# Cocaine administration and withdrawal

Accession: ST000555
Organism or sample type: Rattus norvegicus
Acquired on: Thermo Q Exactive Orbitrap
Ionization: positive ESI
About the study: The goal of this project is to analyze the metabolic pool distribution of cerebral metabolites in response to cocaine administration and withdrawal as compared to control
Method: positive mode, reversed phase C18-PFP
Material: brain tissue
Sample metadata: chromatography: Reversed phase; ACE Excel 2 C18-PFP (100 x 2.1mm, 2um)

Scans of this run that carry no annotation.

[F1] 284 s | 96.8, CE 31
55.2; 74
68.0; 8
69.1; 100
78.4; 6
79.2; 23

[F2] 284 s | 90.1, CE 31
57.2; 2
58.0; 2
61.1; 9
61.9; 47
72.1; 100
73.2; 1
90.2; 3

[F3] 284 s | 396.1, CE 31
153.1; 100
212.1; 34
261.2; 16
264.8; 55
273.1; 18
335.0; 17
339.2; 35
349.0; 38
350.1; 88
351.3; 43
352.7; 27
363.1; 54
364.2; 44
365.2; 20
366.2; 20
367.1; 28
377.2; 86
378.3; 53
379.4; 53
380.5; 18
381.3; 16
386.8; 17

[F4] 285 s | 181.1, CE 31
132.3; 6
133.1; 62
134.1; 100
135.1; 23
136.2; 2
138.2; 1
149.0; 17
152.2; 2
160.9; 2
162.0; 5
163.0; 6
164.1; 1

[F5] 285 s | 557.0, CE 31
221.0; 51
285.4; 52
300.3; 45
329.5; 47
345.7; 57
354.7; 100
361.5; 59
372.5; 58
379.1; 50
381.0; 75
383.5; 61
389.6; 74
394.7; 50
398.6; 60
405.2; 56
407.1; 60
416.1; 66
428.1; 69
433.9; 54
452.4; 64
475.9; 47
539.5; 52

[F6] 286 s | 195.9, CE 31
89.2; 7
111.1; 6
133.1; 7
134.1; 4
135.1; 9
136.1; 4
137.2; 10
138.1; 9
139.1; 56
149.2; 15
150.3; 10
151.1; 30
152.1; 6
153.2; 6
154.1; 19
163.1; 52
164.0; 100
167.0; 12
168.2; 5
177.1; 31
178.1; 31
179.0; 6

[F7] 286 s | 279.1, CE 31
149.1; 1
201.0; 100
202.1; 12
204.8; 3
219.2; 3
221.2; 3
246.8; 1
261.2; 2
279.1; 9

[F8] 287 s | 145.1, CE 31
85.1; 100
86.1; 7
98.1; 1
99.1; 3
101.0; 2
103.1; 5
127.0; 50

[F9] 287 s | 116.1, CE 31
70.1; 100
83.3; 1
84.1; 4
97.0; 1
116.1; 1

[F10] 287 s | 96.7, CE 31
55.1; 56
68.2; 17
69.2; 100
77.9; 7
79.1; 31

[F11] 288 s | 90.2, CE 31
60.1; 4
61.2; 14
61.9; 54
72.0; 100
73.2; 11
90.2; 3

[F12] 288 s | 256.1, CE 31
88.1; 2
123.2; 2
127.1; 19
183.0; 14
195.1; 2
209.0; 2
210.1; 1
211.0; 2
213.0; 1
220.6; 1
221.2; 3
223.0; 7
224.0; 1
227.2; 2
237.2; 7
239.0; 100
240.8; 1

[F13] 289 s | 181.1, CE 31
132.3; 5
133.2; 65
134.1; 100
135.1; 25
136.1; 1
138.1; 2
148.9; 17
152.1; 2
161.0; 3
162.1; 4
163.1; 6
164.1; 1

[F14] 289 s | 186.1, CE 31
83.1; 5
110.1; 88
111.1; 7
123.2; 6
125.1; 4
126.1; 10
130.2; 13
139.1; 18
140.2; 7
141.1; 3
143.0; 8
149.2; 9
151.1; 4
153.1; 10
154.0; 15
156.2; 4
157.1; 12
158.1; 5
167.1; 100
168.1; 32
169.0; 29
170.1; 6

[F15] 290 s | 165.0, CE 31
118.0; 3
132.0; 18
133.0; 100
134.0; 8
147.1; 1
150.9; 1

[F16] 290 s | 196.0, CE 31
89.1; 5
95.1; 4
97.1; 5
133.2; 8
135.1; 13
136.1; 5
137.1; 9
138.2; 5
139.1; 10
149.1; 16
150.3; 8
151.1; 36
152.2; 6
153.1; 10
154.2; 19
163.2; 36
164.0; 100
167.1; 14
168.1; 6
177.1; 26
178.1; 35
179.1; 10

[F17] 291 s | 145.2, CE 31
85.1; 100
86.1; 6
99.2; 3
101.1; 2
103.2; 5
127.0; 49

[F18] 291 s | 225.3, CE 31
83.2; 4
100.1; 100
101.2; 4
109.2; 1
133.2; 2
143.2; 7
161.2; 1
165.0; 1
197.1; 1
207.2; 2

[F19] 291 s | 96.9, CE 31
55.1; 84
68.4; 13
69.2; 100
79.2; 29

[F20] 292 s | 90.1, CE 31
57.3; 3
60.0; 4
61.8; 70
72.1; 100
73.1; 5
90.4; 3

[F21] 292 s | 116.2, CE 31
70.1; 100
71.1; 1
84.1; 4
88.1; 1
116.1; 2

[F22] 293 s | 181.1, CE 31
132.3; 6
133.2; 65
134.1; 100
135.1; 21
136.1; 1
138.1; 1
149.0; 13
152.2; 1
161.0; 3
162.1; 4
163.1; 7
164.2; 1

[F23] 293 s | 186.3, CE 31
57.1; 46
71.1; 69
85.1; 41
97.2; 4
99.2; 7
110.1; 100
111.1; 11
123.3; 8
126.2; 9
139.2; 9
140.1; 9
143.1; 6
149.2; 8
153.1; 10
154.1; 10
155.0; 4
157.2; 6
158.1; 4
159.2; 4
167.0; 58
168.0; 26
169.0; 36

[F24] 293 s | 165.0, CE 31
118.1; 2
132.0; 12
133.0; 100
134.0; 5
147.1; 1
151.0; 1

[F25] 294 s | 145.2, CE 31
85.1; 100
86.2; 7
98.1; 1
99.1; 4
101.0; 1
103.2; 6
127.0; 50

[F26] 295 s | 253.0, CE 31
133.1; 15
147.2; 10
161.2; 61
162.2; 2
177.1; 2
179.2; 2
180.0; 2
187.2; 1
189.2; 48
193.2; 3
202.1; 3
206.1; 2
207.2; 4
217.2; 2
221.1; 100
223.2; 2
224.1; 2
225.1; 6
234.1; 4
235.2; 23
238.4; 7
239.0; 29

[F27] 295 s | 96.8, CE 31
52.3; 6
55.2; 44
67.3; 7
68.2; 9
69.2; 100
79.0; 27
80.1; 9

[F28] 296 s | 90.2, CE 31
57.2; 3
58.0; 2
59.9; 5
61.3; 42
62.1; 54
72.2; 100
73.2; 6
90.2; 3

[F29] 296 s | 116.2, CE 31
70.1; 100
84.1; 4
88.1; 1
116.1; 1

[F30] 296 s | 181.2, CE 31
109.2; 1
110.1; 1
122.2; 2
124.2; 1
132.3; 5
133.2; 56
134.1; 100
135.1; 29
136.2; 2
138.1; 2
149.0; 11
152.1; 1
161.1; 2
162.1; 5
163.1; 5
164.1; 2
